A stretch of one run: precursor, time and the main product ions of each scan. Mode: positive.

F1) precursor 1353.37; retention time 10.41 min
58.75 ... 102
102.07 ... 100
207.03 ... 126
221.08 ... 442
222.08 ... 170
222.11 ... 101
281.06 ... 272
282.05 ... 142
282.74 ... 100
283.04 ... 159
296.10 ... 124
355.06 ... 999
355.12 ... 205
356.06 ... 253
358.21 ... 116
416.04 ... 195
429.09 ... 122
430.13 ... 116
432.10 ... 112
1097.20 ... 211
1097.26 ... 126
1126.60 ... 108

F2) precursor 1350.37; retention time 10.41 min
40.38 ... 329
56.52 ... 278
85.78 ... 167
207.04 ... 435
214.03 ... 187
221.08 ... 999
222.98 ... 180
281.05 ... 399
295.10 ... 460
295.12 ... 333
303.00 ... 218
355.06 ... 654
355.12 ... 547
356.06 ... 348
356.09 ... 196
369.13 ... 230
429.08 ... 532
430.11 ... 195
503.11 ... 263
791.66 ... 201
861.89 ... 176
1055.85 ... 319

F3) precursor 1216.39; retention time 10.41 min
42.12 ... 102
60.51 ... 113
64.98 ... 104
105.31 ... 102
181.12 ... 173
182.33 ... 288
182.53 ... 110
184.99 ... 103
221.08 ... 706
281.06 ... 460
295.10 ... 999
352.43 ... 109
369.12 ... 650
369.24 ... 111
370.12 ... 211
399.93 ... 103
430.09 ... 108
443.13 ... 174
460.21 ... 104
503.10 ... 219
625.49 ... 117
904.41 ... 126

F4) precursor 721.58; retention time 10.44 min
56.27 ... 83
59.06 ... 481
116.60 ... 107
145.64 ... 107
169.07 ... 87
369.00 ... 115
397.28 ... 999
397.34 ... 95
441.39 ... 123
451.32 ... 96
470.97 ... 330
496.87 ... 84
525.24 ... 85
573.84 ... 89
584.11 ... 97
594.53 ... 340
595.21 ... 83
606.53 ... 151
661.42 ... 95
681.26 ... 84
721.57 ... 624
721.64 ... 243

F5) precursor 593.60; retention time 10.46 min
53.26 ... 173
54.69 ... 124
80.25 ... 111
96.60 ... 112
163.15 ... 120
173.22 ... 126
177.28 ... 113
251.90 ... 117
283.07 ... 205
308.95 ... 111
309.33 ... 324
310.31 ... 999
310.37 ... 134
327.34 ... 506
390.86 ... 160
398.84 ... 118
408.35 ... 127
545.56 ... 217
575.56 ... 112
593.35 ... 151
593.59 ... 352
593.65 ... 126

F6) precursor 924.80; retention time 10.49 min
55.16 ... 297
91.04 ... 348
91.09 ... 143
185.34 ... 135
215.18 ... 229
221.91 ... 164
242.26 ... 154
270.96 ... 134
314.59 ... 163
376.77 ... 154
483.46 ... 139
524.49 ... 288
575.50 ... 999
603.52 ... 317
625.51 ... 763
651.52 ... 153
654.06 ... 155
661.45 ... 207
804.82 ... 158
832.78 ... 136
833.41 ... 152
924.79 ... 251

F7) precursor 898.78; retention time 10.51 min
121.10 ... 329
189.71 ... 171
189.91 ... 111
253.46 ... 263
256.26 ... 147
260.70 ... 141
295.24 ... 132
313.27 ... 234
341.30 ... 144
369.29 ... 139
393.30 ... 118
425.51 ... 102
458.13 ... 145
551.50 ... 466
575.48 ... 192
577.51 ... 999
578.53 ... 117
578.58 ... 132
614.76 ... 205
625.52 ... 254
666.28 ... 98
898.83 ... 184

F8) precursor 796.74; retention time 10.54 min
101.89 ... 51
139.85 ... 44
188.49 ... 48
193.66 ... 58
208.63 ... 62
331.12 ... 76
398.88 ... 44
519.53 ... 49
523.47 ... 999
523.58 ... 52
524.11 ... 50
525.67 ... 71
551.50 ... 397
603.02 ... 93
606.52 ... 44
642.12 ... 47
666.96 ... 45
690.65 ... 45
719.65 ... 50
796.50 ... 59
796.74 ... 50
796.80 ... 61

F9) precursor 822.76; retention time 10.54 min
83.91 ... 53
139.11 ... 112
192.90 ... 133
203.74 ... 62
218.34 ... 120
265.25 ... 56
281.98 ... 52
313.28 ... 154
372.36 ... 89
379.07 ... 52
460.80 ... 55
523.92 ... 55
535.47 ... 86
549.49 ... 999
551.50 ... 506
551.60 ... 90
565.50 ... 100
577.51 ... 215
578.58 ... 79
772.66 ... 78
778.70 ... 72
781.56 ... 89

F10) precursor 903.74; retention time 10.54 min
47.01 ... 85
51.92 ... 85
71.65 ... 79
91.69 ... 80
102.03 ... 79
113.26 ... 85
116.96 ... 85
138.94 ... 77
226.21 ... 74
234.65 ... 78
256.93 ... 93
371.32 ... 91
440.82 ... 79
448.60 ... 134
468.65 ... 132
630.98 ... 86
636.11 ... 97
647.53 ... 140
682.82 ... 81
739.89 ... 84
879.09 ... 79
903.73 ... 999

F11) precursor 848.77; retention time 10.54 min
57.07 ... 79
69.07 ... 128
83.08 ... 85
123.11 ... 162
299.98 ... 77
388.07 ... 76
390.64 ... 89
424.41 ... 257
424.48 ... 71
452.24 ... 159
488.75 ... 143
549.49 ... 738
549.65 ... 71
575.49 ... 999
575.56 ... 232
576.50 ... 132
577.52 ... 650
584.78 ... 143
603.56 ... 99
604.54 ... 86
612.16 ... 84
809.57 ... 78

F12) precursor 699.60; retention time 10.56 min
57.07 ... 489
69.07 ... 724
71.08 ... 854
83.09 ... 793
89.01 ... 208
97.10 ... 872
105.00 ... 999
105.03 ... 288
113.12 ... 354
131.79 ... 299
135.98 ... 287
139.14 ... 218
151.93 ... 362
188.56 ... 376
229.12 ... 228
286.91 ... 229
320.89 ... 201
429.31 ... 412
458.73 ... 240
602.03 ... 214
699.64 ... 262
699.73 ... 219

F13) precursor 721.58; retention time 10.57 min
50.31 ... 148
51.15 ... 186
59.06 ... 256
107.25 ... 130
140.47 ... 143
190.68 ... 129
254.48 ... 129
290.69 ... 129
348.53 ... 234
377.48 ... 120
394.86 ... 120
397.26 ... 739
471.10 ... 129
532.36 ... 167
563.70 ... 139
607.48 ... 161
607.56 ... 507
607.61 ... 193
614.67 ... 311
677.65 ... 165
677.71 ... 140
721.56 ... 999

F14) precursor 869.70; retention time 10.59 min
69.04 ... 66
76.97 ... 70
77.00 ... 75
91.89 ... 181
111.29 ... 61
179.17 ... 71
262.86 ... 65
281.93 ... 75
312.77 ... 65
315.92 ... 65
338.54 ... 75
355.13 ... 76
363.85 ... 63
407.58 ... 61
413.58 ... 67
495.20 ... 155
510.77 ... 84
586.87 ... 61
696.73 ... 62
749.60 ... 66
776.94 ... 60
869.69 ... 999

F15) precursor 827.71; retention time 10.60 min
56.75 ... 66
56.90 ... 53
68.34 ... 49
75.62 ... 53
118.96 ... 49
140.71 ... 110
175.09 ... 81
182.19 ... 52
190.63 ... 53
258.19 ... 109
304.82 ... 46
332.13 ... 53
346.74 ... 110
383.00 ... 62
434.21 ... 62
484.00 ... 55
539.01 ... 62
543.44 ... 129
571.47 ... 94
630.94 ... 56
763.48 ... 53
827.70 ... 999

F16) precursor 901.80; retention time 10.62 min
44.12 ... 70
45.04 ... 225
67.06 ... 68
81.07 ... 185
83.06 ... 85
83.08 ... 139
97.10 ... 73
109.11 ... 236
135.11 ... 125
223.23 ... 59
247.21 ... 52
319.27 ... 104
339.29 ... 167
503.18 ... 52
601.53 ... 786
602.52 ... 999
602.91 ... 57
603.53 ... 246
604.54 ... 476
604.75 ... 44
605.53 ... 64
901.82 ... 107

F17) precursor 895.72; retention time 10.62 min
44.66 ... 77
97.54 ... 71
138.83 ... 99
167.10 ... 113
251.87 ... 77
272.90 ... 71
360.14 ... 78
370.42 ... 77
401.24 ... 71
411.70 ... 72
421.87 ... 75
424.72 ... 77
426.78 ... 75
507.80 ... 84
605.63 ... 120
675.31 ... 69
678.64 ... 99
684.28 ... 78
752.17 ... 94
820.21 ... 77
895.71 ... 999
895.93 ... 100

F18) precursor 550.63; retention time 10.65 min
49.07 ... 32
68.07 ... 32
77.26 ... 30
81.07 ... 102
98.54 ... 37
118.69 ... 30
141.30 ... 30
145.99 ... 37
168.92 ... 28
208.92 ... 35
252.23 ... 29
271.32 ... 30
279.25 ... 32
323.28 ... 32
341.12 ... 33
350.08 ... 28
494.26 ... 30
507.40 ... 32
550.52 ... 90
550.63 ... 999
550.73 ... 105
550.81 ... 35

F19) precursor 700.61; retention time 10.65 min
71.08 ... 421
85.10 ... 135
97.10 ... 221
99.11 ... 76
102.17 ... 101
105.00 ... 999
105.02 ... 284
105.05 ... 93
107.00 ... 90
113.14 ... 105
113.17 ... 107
148.14 ... 79
161.02 ... 368
199.00 ... 267
219.69 ... 79
292.85 ... 177
353.04 ... 85
479.77 ... 84
643.17 ... 205
700.57 ... 170
700.65 ... 126
700.72 ... 126

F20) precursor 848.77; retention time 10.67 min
67.05 ... 77
81.07 ... 36
81.09 ... 25
83.09 ... 47
85.10 ... 44
107.08 ... 27
113.10 ... 31
263.23 ... 60
313.26 ... 101
319.27 ... 54
549.49 ... 101
551.50 ... 532
551.63 ... 40
575.50 ... 999
575.71 ... 30
576.52 ... 71
577.51 ... 67
578.53 ... 35
608.69 ... 29
645.73 ... 28
811.40 ... 32
848.70 ... 36

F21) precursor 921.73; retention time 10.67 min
44.08 ... 38
52.52 ... 38
71.56 ... 38
218.90 ... 38
221.09 ... 100
229.91 ... 52
257.77 ... 38
263.08 ... 41
296.61 ... 49
308.97 ... 40
342.42 ... 46
370.57 ... 40
494.84 ... 44
677.99 ... 60
731.26 ... 38
804.51 ... 38
830.72 ... 38
853.72 ... 65
854.64 ... 41
921.73 ... 843
921.88 ... 107
922.01 ... 999

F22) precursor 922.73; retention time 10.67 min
146.36 ... 104
171.97 ... 110
189.04 ... 109
197.49 ... 116
243.37 ... 133
307.81 ... 382
324.71 ... 199
368.10 ... 128
377.36 ... 142
393.42 ... 102
511.29 ... 127
576.95 ... 159
585.61 ... 118
596.94 ... 113
660.40 ... 109
665.77 ... 103
723.46 ... 136
725.41 ... 173
863.78 ... 168
922.50 ... 120
922.74 ... 999
923.04 ... 313

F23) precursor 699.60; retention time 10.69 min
57.07 ... 559
67.82 ... 147
71.09 ... 294
73.03 ... 367
83.09 ... 209
85.10 ... 253
85.12 ... 241
85.16 ... 135
89.02 ... 239
97.11 ... 233
105.00 ... 999
113.12 ... 246
123.01 ... 628
127.14 ... 140
139.16 ... 221
181.20 ... 360
348.05 ... 436
429.32 ... 426
486.44 ... 155
682.57 ... 134
699.59 ... 447
699.66 ... 589

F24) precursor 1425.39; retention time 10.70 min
66.76 ... 211
73.05 ... 384
221.08 ... 560
281.05 ... 405
283.06 ... 157
295.10 ... 233
296.10 ... 280
341.03 ... 249
355.07 ... 999
355.14 ... 187
356.08 ... 195
360.39 ... 418
369.12 ... 374
429.09 ... 758
430.09 ... 172
431.08 ... 153
503.11 ... 367
504.10 ... 825
578.63 ... 149
931.27 ... 181
1057.39 ... 151
1063.43 ... 180

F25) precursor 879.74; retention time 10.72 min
59.31 ... 36
80.32 ... 39
85.09 ... 82
112.30 ... 41
113.78 ... 39
143.34 ... 39
261.24 ... 39
289.29 ... 47
304.38 ... 36
341.61 ... 75
345.78 ... 120
347.79 ... 37
380.28 ... 59
384.81 ... 87
503.47 ... 42
503.54 ... 40
524.88 ... 36
586.89 ... 56
645.66 ... 39
798.28 ... 84
802.77 ... 89
879.74 ... 999

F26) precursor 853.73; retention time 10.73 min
58.67 ... 157
72.54 ... 133
74.11 ... 144
86.74 ... 127
89.73 ... 201
102.51 ... 123
116.36 ... 143
215.49 ... 155
254.62 ... 165
270.66 ... 125
333.54 ... 153
377.51 ... 133
508.12 ... 164
551.49 ... 188
597.78 ... 133
606.42 ... 221
661.02 ... 133
739.53 ... 144
742.25 ... 195
765.02 ... 126
818.81 ... 123
853.73 ... 999

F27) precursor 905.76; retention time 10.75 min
48.62 ... 237
205.41 ... 59
229.06 ... 63
272.17 ... 85
274.77 ... 72
287.98 ... 62
316.99 ... 76
333.33 ... 62
439.24 ... 76
495.11 ... 59
496.78 ... 59
569.74 ... 62
607.52 ... 89
624.46 ... 80
625.60 ... 68
636.43 ... 72
641.41 ... 72
641.89 ... 107
696.53 ... 86
902.21 ... 64
905.74 ... 999
905.92 ... 121

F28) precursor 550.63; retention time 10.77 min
49.92 ... 60
59.59 ... 46
59.71 ... 52
73.99 ... 45
95.46 ... 54
104.18 ... 45
113.29 ... 47
155.48 ... 47
158.95 ... 139
158.99 ... 51
183.00 ... 54
186.24 ... 46
318.15 ... 48
403.44 ... 46
479.43 ... 57
492.37 ... 74
499.53 ... 46
500.41 ... 153
550.33 ... 61
550.53 ... 66
550.63 ... 999
550.74 ... 92

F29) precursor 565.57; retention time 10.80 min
44.28 ... 147
44.87 ... 166
50.96 ... 322
145.27 ... 144
165.15 ... 271
181.09 ... 178
195.14 ... 145
282.28 ... 999
282.37 ... 162
282.43 ... 227
299.30 ... 360
310.31 ... 393
327.33 ... 590
327.41 ... 166
399.97 ... 229
411.88 ... 141
458.05 ... 170
485.20 ... 137
490.54 ... 144
548.33 ... 371
565.49 ... 237
565.57 ... 155

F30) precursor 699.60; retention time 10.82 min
71.08 ... 448
99.11 ... 249
105.01 ... 604
105.03 ... 189
107.02 ... 158
107.16 ... 136
123.01 ... 467
139.73 ... 238
167.32 ... 160
221.08 ... 276
296.97 ... 170
366.90 ... 600
426.14 ... 169
429.37 ... 145
432.10 ... 143
472.41 ... 134
498.58 ... 143
557.70 ... 156
564.63 ... 241
622.98 ... 242
670.59 ... 152
699.65 ... 999

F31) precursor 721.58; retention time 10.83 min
57.15 ... 95
97.11 ... 142
97.34 ... 82
99.23 ... 265
99.25 ... 85
154.01 ... 89
157.36 ... 107
162.12 ... 88
320.89 ... 245
379.43 ... 100
391.55 ... 83
397.26 ... 169
397.30 ... 187
397.62 ... 102
413.25 ... 80
471.37 ... 91
585.67 ... 196
604.13 ... 88
607.40 ... 122
721.57 ... 999
721.71 ... 100
721.88 ... 87

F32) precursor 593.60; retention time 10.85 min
44.05 ... 819
44.08 ... 195
51.48 ... 161
51.74 ... 172
71.08 ... 431
73.35 ... 332
232.28 ... 138
283.19 ... 235
309.32 ... 567
309.37 ... 195
310.31 ... 533
311.32 ... 234
327.33 ... 999
327.37 ... 411
367.12 ... 153
477.20 ... 195
483.80 ... 209
513.76 ... 135
515.98 ... 145
593.49 ... 170
593.54 ... 243
593.60 ... 276

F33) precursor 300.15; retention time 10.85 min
42.25 ... 76
49.90 ... 76
63.49 ... 73
75.40 ... 326
77.04 ... 292
85.02 ... 71
87.59 ... 76
93.06 ... 269
93.15 ... 92
106.07 ... 999
106.14 ... 82
120.52 ... 76
137.31 ... 99
167.37 ... 84
189.06 ... 84
217.02 ... 92
240.12 ... 82
240.15 ... 73
245.43 ... 81
267.35 ... 72
290.76 ... 77
300.15 ... 515

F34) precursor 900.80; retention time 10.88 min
40.76 ... 217
58.95 ... 263
81.79 ... 199
95.18 ... 160
123.12 ... 291
127.11 ... 170
133.10 ... 175
203.14 ... 289
249.25 ... 547
269.23 ... 287
269.26 ... 228
287.23 ... 772
315.28 ... 390
328.76 ... 169
551.49 ... 939
579.53 ... 748
599.50 ... 188
601.52 ... 381
627.54 ... 999
736.54 ... 204
884.82 ... 159
900.78 ... 188

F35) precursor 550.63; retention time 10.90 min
58.30 ... 53
67.10 ... 67
108.68 ... 71
125.71 ... 64
148.73 ... 60
165.31 ... 53
171.83 ... 54
227.18 ... 84
228.82 ... 56
304.06 ... 57
354.94 ... 56
361.32 ... 59
367.76 ... 58
375.82 ... 90
377.06 ... 60
441.67 ... 63
450.95 ... 57
476.44 ... 57
522.87 ... 52
535.08 ... 52
550.55 ... 60
550.63 ... 999

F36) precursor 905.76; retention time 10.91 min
60.66 ... 117
65.57 ... 64
107.57 ... 65
170.21 ... 74
172.11 ... 228
175.09 ... 66
238.43 ... 69
374.23 ... 420
565.83 ... 127
588.11 ... 78
597.98 ... 75
598.13 ... 65
601.53 ... 140
608.76 ... 72
611.39 ... 103
653.84 ... 318
671.31 ... 64
698.16 ... 74
823.67 ... 67
882.72 ... 109
905.75 ... 999
905.90 ... 117

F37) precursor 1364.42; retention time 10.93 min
82.35 ... 129
142.05 ... 132
158.97 ... 204
172.04 ... 155
221.09 ... 954
226.66 ... 129
295.10 ... 465
296.16 ... 133
298.40 ... 223
309.55 ... 118
369.13 ... 999
414.93 ... 128
477.90 ... 200
483.38 ... 137
620.02 ... 150
626.81 ... 127
729.93 ... 631
860.72 ... 154
904.29 ... 451
938.71 ... 150
1103.76 ... 322
1136.87 ... 129

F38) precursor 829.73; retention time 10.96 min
55.51 ... 24
56.05 ... 51
57.07 ... 59
132.70 ... 25
139.46 ... 26
220.11 ... 50
279.22 ... 21
376.84 ... 29
436.40 ... 24
456.31 ... 27
488.47 ... 27
536.45 ... 24
551.51 ... 62
570.17 ... 33
573.49 ... 57
634.22 ... 55
652.57 ... 118
777.99 ... 27
829.72 ... 999
829.94 ... 35
830.06 ... 30
830.12 ... 26

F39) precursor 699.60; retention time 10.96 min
71.08 ... 486
73.03 ... 318
85.10 ... 219
105.00 ... 914
105.09 ... 131
112.21 ... 132
123.02 ... 999
147.83 ... 120
177.02 ... 428
177.05 ... 161
217.12 ... 136
218.62 ... 241
257.75 ... 128
357.27 ... 240
428.20 ... 136
429.30 ... 584
429.36 ... 118
436.19 ... 120
550.20 ... 121
569.14 ... 232
699.56 ... 421
699.62 ... 503

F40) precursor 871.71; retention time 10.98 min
50.05 ... 85
53.08 ... 55
109.56 ... 62
132.49 ... 59
132.66 ... 56
133.41 ... 56
174.71 ... 65
234.40 ... 63
255.20 ... 82
255.23 ... 69
336.94 ... 72
343.62 ... 93
371.46 ... 89
460.77 ... 56
513.20 ... 64
552.06 ... 56
577.61 ... 58
668.40 ... 72
699.90 ... 59
776.92 ... 59
835.74 ... 176
871.71 ... 999

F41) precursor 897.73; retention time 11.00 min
85.47 ... 63
105.72 ... 66
141.08 ... 122
151.90 ... 75
188.04 ... 70
201.17 ... 64
248.56 ... 67
278.30 ... 63
300.94 ... 66
334.86 ... 74
358.18 ... 69
382.21 ... 63
390.43 ... 95
488.87 ... 73
608.53 ... 125
681.79 ... 70
703.74 ... 100
829.72 ... 139
830.70 ... 72
855.86 ... 308
897.73 ... 999
897.96 ... 64

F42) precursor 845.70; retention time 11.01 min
97.34 ... 90
101.25 ... 98
146.03 ... 122
169.20 ... 88
175.31 ... 88
227.52 ... 81
235.79 ... 81
259.92 ... 93
270.41 ... 82
308.63 ... 93
315.36 ... 100
328.64 ... 87
383.17 ... 82
383.58 ... 99
441.92 ... 90
526.81 ... 233
597.34 ... 93
668.73 ... 137
673.35 ... 83
722.82 ... 95
788.59 ... 85
845.69 ... 999

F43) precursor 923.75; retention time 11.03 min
83.52 ... 65
85.53 ... 64
94.63 ... 185
129.61 ... 96
200.01 ... 73
225.13 ... 64
274.28 ... 68
275.12 ... 64
321.44 ... 125
329.74 ... 68
347.87 ... 64
367.91 ... 73
395.86 ... 69
472.91 ... 64
608.02 ... 69
653.61 ... 68
706.67 ... 122
764.50 ... 94
770.85 ... 70
855.72 ... 106
917.81 ... 88
923.75 ... 999

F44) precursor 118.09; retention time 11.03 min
43.04 ... 239
43.49 ... 122
45.58 ... 198
56.02 ... 122
58.07 ... 999
58.12 ... 112
71.14 ... 113
78.59 ... 138
94.86 ... 113
102.32 ... 111
104.62 ... 119
107.38 ... 119

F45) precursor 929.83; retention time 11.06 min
45.04 ... 257
46.37 ... 217
57.05 ... 172
69.07 ... 586
95.08 ... 829
147.13 ... 218
151.78 ... 158
230.68 ... 171
359.18 ... 159
576.49 ... 444
576.53 ... 276
589.84 ... 170
601.51 ... 331
603.53 ... 598
627.51 ... 254
629.56 ... 810
630.54 ... 999
632.58 ... 321
655.50 ... 188
683.59 ... 337
929.70 ... 240
929.82 ... 189

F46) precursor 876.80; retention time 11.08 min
57.07 ... 86
67.05 ... 70
263.23 ... 118
265.25 ... 51
312.20 ... 36
375.30 ... 58
467.98 ... 51
551.48 ... 44
575.51 ... 168
577.51 ... 966
577.65 ... 57
577.73 ... 35
578.50 ... 44
578.57 ... 37
579.53 ... 223
581.90 ... 56
603.53 ... 999
603.76 ... 57
604.53 ... 55
605.56 ... 62
605.82 ... 51
799.04 ... 42

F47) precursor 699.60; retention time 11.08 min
48.18 ... 60
57.07 ... 229
69.09 ... 130
71.37 ... 96
85.10 ... 324
86.08 ... 95
89.00 ... 326
105.00 ... 999
105.06 ... 71
112.09 ... 75
127.16 ... 105
141.17 ... 79
155.17 ... 189
155.20 ... 80
217.42 ... 72
241.17 ... 76
429.30 ... 60
481.89 ... 76
625.26 ... 88
682.58 ... 128
699.58 ... 68
699.69 ... 105

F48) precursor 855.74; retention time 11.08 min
46.69 ... 102
58.12 ... 173
71.05 ... 144
78.05 ... 101
89.06 ... 386
110.22 ... 151
164.05 ... 98
197.73 ... 137
212.50 ... 108
241.24 ... 166
241.51 ... 109
309.28 ... 223
309.33 ... 112
486.18 ... 116
493.52 ... 333
521.89 ... 119
579.01 ... 117
616.97 ... 100
683.27 ... 116
714.24 ... 105
769.18 ... 107
855.75 ... 999

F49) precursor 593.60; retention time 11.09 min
85.10 ... 251
94.09 ... 94
102.92 ... 92
121.03 ... 93
123.77 ... 94
138.32 ... 108
158.90 ... 112
192.35 ... 95
266.12 ... 122
295.09 ... 101
308.75 ... 104
309.32 ... 389
310.33 ... 409
311.07 ... 145
327.34 ... 999
373.03 ... 137
393.16 ... 237
411.22 ... 93
545.79 ... 104
557.90 ... 101
593.51 ... 238
593.60 ... 360

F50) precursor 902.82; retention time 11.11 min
93.07 ... 51
95.09 ... 68
125.09 ... 52
141.13 ... 46
151.15 ... 52
204.08 ... 77
289.24 ... 92
339.27 ... 67
579.53 ... 151
601.52 ... 618
603.53 ... 999
603.68 ... 54
604.54 ... 62
604.58 ... 50
605.54 ... 545
606.55 ... 42
617.52 ... 70
629.55 ... 131
659.58 ... 59
730.63 ... 41
885.79 ... 57
902.82 ... 64

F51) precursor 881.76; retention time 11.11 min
60.20 ... 72
76.34 ... 999
76.36 ... 248
76.40 ... 78
76.42 ... 87
76.59 ... 58
93.75 ... 89
112.93 ... 66
121.03 ... 251
340.00 ... 61
367.86 ... 67
392.64 ... 57
414.99 ... 64
427.18 ... 102
500.56 ... 57
717.92 ... 66
816.49 ... 83
857.00 ... 57
862.60 ... 79
864.22 ... 65
881.76 ... 749
882.07 ... 58

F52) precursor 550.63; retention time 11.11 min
46.06 ... 71
73.08 ... 33
88.27 ... 45
96.32 ... 36
102.64 ... 33
110.51 ... 44
111.34 ... 41
194.06 ... 34
198.20 ... 33
215.17 ... 212
298.34 ... 67
330.58 ... 44
332.20 ... 56
352.04 ... 50
405.88 ... 51
421.23 ... 61
440.30 ... 33
517.14 ... 35
550.54 ... 205
550.63 ... 999
550.76 ... 55
550.81 ... 62

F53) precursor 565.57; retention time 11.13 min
60.96 ... 168
81.23 ... 212
88.73 ... 132
92.45 ... 141
93.39 ... 140
98.32 ... 153
101.82 ... 150
112.00 ... 149
148.35 ... 256
179.88 ... 122
270.03 ... 300
281.29 ... 380
282.27 ... 274
299.30 ... 915
308.14 ... 132
309.33 ... 218
310.31 ... 999
310.42 ... 159
327.33 ... 301
443.39 ... 248
565.43 ... 219
565.49 ... 475

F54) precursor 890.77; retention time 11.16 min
56.52 ... 110
95.08 ... 444
121.10 ... 101
165.17 ... 295
265.25 ... 233
265.30 ... 106
288.73 ... 104
314.41 ... 94
328.67 ... 99
329.32 ... 103
356.18 ... 107
356.89 ... 107
394.18 ... 125
449.20 ... 175
557.81 ... 89
591.52 ... 459
670.98 ... 107
682.95 ... 333
710.17 ... 143
867.44 ... 90
890.77 ... 999
890.88 ... 119

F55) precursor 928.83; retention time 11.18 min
127.79 ... 326
138.10 ... 153
155.52 ... 159
297.25 ... 369
371.31 ... 233
374.82 ... 230
527.40 ... 181
553.50 ... 240
578.87 ... 222
579.52 ... 663
604.80 ... 175
605.51 ... 282
627.53 ... 999
628.56 ... 160
629.53 ... 284
655.56 ... 811
656.53 ... 220
656.58 ... 166
722.20 ... 203
849.85 ... 210
911.80 ... 466
928.84 ... 146

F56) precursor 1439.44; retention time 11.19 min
42.86 ... 100
65.69 ... 128
208.03 ... 140
221.08 ... 557
263.72 ... 203
295.10 ... 999
295.26 ... 128
296.10 ... 128
296.13 ... 284
296.19 ... 95
369.12 ... 306
370.11 ... 140
370.14 ... 98
443.13 ... 299
584.80 ... 150
750.41 ... 354
755.44 ... 92
854.88 ... 97
997.66 ... 99
1012.92 ... 92
1031.95 ... 144
1181.65 ... 171

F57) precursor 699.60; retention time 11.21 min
56.60 ... 156
57.07 ... 316
77.00 ... 483
83.09 ... 225
83.12 ... 185
85.10 ... 741
105.00 ... 999
111.12 ... 234
115.02 ... 266
123.00 ... 324
123.04 ... 161
125.13 ... 668
125.19 ... 145
127.14 ... 250
141.00 ... 641
299.90 ... 328
357.27 ... 267
408.77 ... 170
545.51 ... 403
545.64 ... 161
699.48 ... 367
699.60 ... 365

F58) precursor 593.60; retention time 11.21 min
40.18 ... 117
50.46 ... 108
60.81 ... 143
76.57 ... 102
111.04 ... 115
127.79 ... 101
147.55 ... 109
163.06 ... 116
263.16 ... 167
282.27 ... 168
309.33 ... 391
310.31 ... 999
310.37 ... 245
310.78 ... 145
327.35 ... 437
327.41 ... 122
334.89 ... 101
335.01 ... 145
446.06 ... 115
513.82 ... 159
593.59 ... 682
593.74 ... 187

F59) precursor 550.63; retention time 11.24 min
44.82 ... 52
53.64 ... 51
95.21 ... 45
105.25 ... 127
106.71 ... 82
128.75 ... 47
129.42 ... 47
144.23 ... 47
192.79 ... 47
210.01 ... 57
218.51 ... 48
254.69 ... 114
262.23 ... 49
279.50 ... 242
310.56 ... 47
359.62 ... 48
372.64 ... 46
382.50 ... 45
505.51 ... 66
514.29 ... 46
550.62 ... 999
550.90 ... 45

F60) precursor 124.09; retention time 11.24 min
40.15 ... 125
42.03 ... 999
42.96 ... 136
43.03 ... 253
50.70 ... 133
64.33 ... 132
69.64 ... 118
94.65 ... 170
124.08 ... 781
124.12 ... 204
124.15 ... 147

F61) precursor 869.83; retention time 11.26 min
93.14 ... 156
135.11 ... 81
188.64 ... 83
188.88 ... 120
189.36 ... 82
232.59 ... 80
239.28 ... 266
242.06 ... 91
295.90 ... 75
319.92 ... 95
392.73 ... 74
549.03 ... 95
582.54 ... 999
584.56 ... 330
591.85 ... 75
637.89 ... 96
680.63 ... 114
709.57 ... 124
757.75 ... 288
859.81 ... 77
868.20 ... 76
869.82 ... 162

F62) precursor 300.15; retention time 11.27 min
58.01 ... 108
60.25 ... 104
67.25 ... 75
77.03 ... 295
77.81 ... 59
79.05 ... 102
93.07 ... 89
106.07 ... 999
126.09 ... 59
132.04 ... 93
156.98 ... 447
157.09 ... 69
208.19 ... 70
219.87 ... 59
221.05 ... 190
260.46 ... 64
270.60 ... 59
275.25 ... 59
282.53 ... 99
288.21 ... 61
300.15 ... 347
300.21 ... 89

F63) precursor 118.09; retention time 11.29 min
40.03 ... 223
47.52 ... 176
48.72 ... 176
50.49 ... 148
58.07 ... 999
58.11 ... 178
58.79 ... 199
59.52 ... 183
62.65 ... 154
68.43 ... 290
80.66 ... 160
91.18 ... 144
91.93 ... 271
96.55 ... 278
117.92 ... 159
118.09 ... 659

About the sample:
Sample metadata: run type: pooled QC; method: Q-TOF, positive mode, MS/MS
Dataset: Metabolomics Workbench ST000339 - GNPS - Metabolites in peritoneal macrophages and bone marrow derived macrophages
Accession: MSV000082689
